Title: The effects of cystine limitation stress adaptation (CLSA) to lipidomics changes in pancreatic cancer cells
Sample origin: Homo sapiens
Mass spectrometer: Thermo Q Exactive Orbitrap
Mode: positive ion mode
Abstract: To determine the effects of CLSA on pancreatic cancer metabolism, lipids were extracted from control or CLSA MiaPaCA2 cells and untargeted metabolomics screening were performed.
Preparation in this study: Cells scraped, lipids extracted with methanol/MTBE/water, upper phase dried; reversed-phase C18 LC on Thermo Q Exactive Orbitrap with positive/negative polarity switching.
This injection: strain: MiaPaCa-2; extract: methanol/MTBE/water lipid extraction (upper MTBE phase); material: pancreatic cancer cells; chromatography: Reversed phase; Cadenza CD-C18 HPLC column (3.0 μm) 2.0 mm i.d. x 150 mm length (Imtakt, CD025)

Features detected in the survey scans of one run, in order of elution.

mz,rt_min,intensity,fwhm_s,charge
468.3898,4.14,4.3e5,18,-
537.3467,4.14,4.2e5,50,-
323.1466,4.14,4.1e5,18,-
522.2913,4.14,4.1e5,55,-
453.2525,4.14,4.0e5,58,-
451.2732,4.14,3.9e5,15,-
378.2851,4.14,3.8e5,54,-
474.2699,4.14,3.7e5,23,-
520.3118,4.14,3.7e5,65,-
540.3013,4.14,3.5e5,19,-
606.3852,4.14,3.5e5,30,-
309.2423,4.18,3.1e6,30,1
491.3608,4.18,1.6e6,17,1
339.1415,4.18,9.0e5,14,-
352.1966,4.18,8.9e5,36,-
394.2438,4.18,7.3e5,83,-
482.2598,4.18,6.7e5,65,-
550.3586,4.18,6.0e5,29,-
327.1415,4.18,5.5e5,26,-
452.2855,4.18,5.3e5,30,-
552.3382,4.18,5.1e5,28,-
397.1832,4.18,4.8e5,14,-
412.3788,4.18,4.7e5,22,-
578.3535,4.18,4.5e5,35,-
494.3323,4.18,4.2e5,50,-
375.2125,4.18,4.2e5,14,-
524.3066,4.18,4.1e5,17,-
594.3848,4.18,4.1e5,50,-
343.1154,4.18,3.9e5,18,-
383.1673,4.18,3.8e5,19,-
193.1435,4.18,3.7e5,26,-
170.0893,4.18,3.7e5,78,-
337.2052,4.18,3.6e5,94,-
199.1806,4.18,3.4e5,27,-
396.3472,4.22,6.4e5,35,-
380.2645,4.22,5.5e5,52,-
434.3116,4.22,5.0e5,76,-
538.3585,4.22,3.5e5,27,-
284.3312,4.27,1.7e6,20,-
328.2846,4.27,8.3e5,25,-
389.2730,4.27,6.3e5,56,-
244.1908,4.27,6.0e5,67,-
277.1798,4.32,5.3e5,70,-
463.3313,4.32,4.5e5,13,-
496.3399,4.36,5.6e6,16,-
302.3053,4.36,6.9e5,16,-
144.1747,4.41,4.1e6,13,-
422.3264,4.41,5.1e5,10,-
1290.6307,4.45,1.0e6,17,1
654.8346,4.45,9.9e5,16,-
263.1578,4.45,4.4e5,13,-
399.3580,4.45,4.0e5,13,-
710.3946,4.48,4.7e6,23,1
637.3044,4.48,3.8e6,21,1
682.3635,4.48,3.5e6,21,1
972.4802,4.48,5.5e5,13,-
512.4161,4.48,5.4e5,14,-
530.3242,4.53,1.6e6,16,1
1374.7230,4.53,8.3e5,17,1
230.1388,4.53,5.3e5,78,-
406.2074,4.53,4.8e5,11,-
156.1748,4.53,3.6e5,17,-
304.2999,4.56,1.5e6,11,-
657.3411,4.56,9.3e5,21,-
659.2871,4.56,8.6e5,19,1
468.3899,4.56,6.9e5,13,-
695.3587,4.56,6.4e5,19,-
1015.0293,4.56,6.3e5,11,-
1332.6763,4.56,4.8e5,13,1
741.4352,4.56,4.3e5,19,-
292.2848,4.59,5.9e5,21,-
306.1548,4.63,6.8e5,16,-
197.1538,4.63,3.8e5,16,-
408.3238,4.67,2.2e6,18,1
420.3110,4.67,2.2e6,25,1
402.3580,4.67,7.6e5,20,-
323.1896,4.67,6.2e5,13,-
209.1173,4.67,3.4e5,54,-
269.0994,4.71,1.2e6,17,-
424.3635,4.71,7.2e5,15,-
285.2424,4.71,4.5e5,57,-
342.3005,4.71,3.8e5,38,-
442.3164,4.71,3.6e5,44,-
256.2635,4.71,3.4e5,16,-
385.3423,4.71,3.4e5,13,-
270.3155,4.74,2.9e6,19,1
372.3473,4.74,1.7e6,17,1
324.2898,4.74,4.3e5,11,-
380.3372,4.78,9.0e5,14,-
518.3207,4.78,8.5e5,14,-
472.3998,4.78,6.5e5,21,-
405.3038,4.78,5.6e5,30,-
256.2998,4.78,5.3e5,18,-
474.3426,4.78,4.0e5,17,-
420.3320,4.82,1.9e6,19,1
388.3056,4.82,1.3e6,26,-
178.1591,4.82,4.1e5,24,-
472.2908,4.82,3.8e5,69,-
486.3428,4.82,3.7e5,47,-
592.3691,4.82,3.6e5,13,-
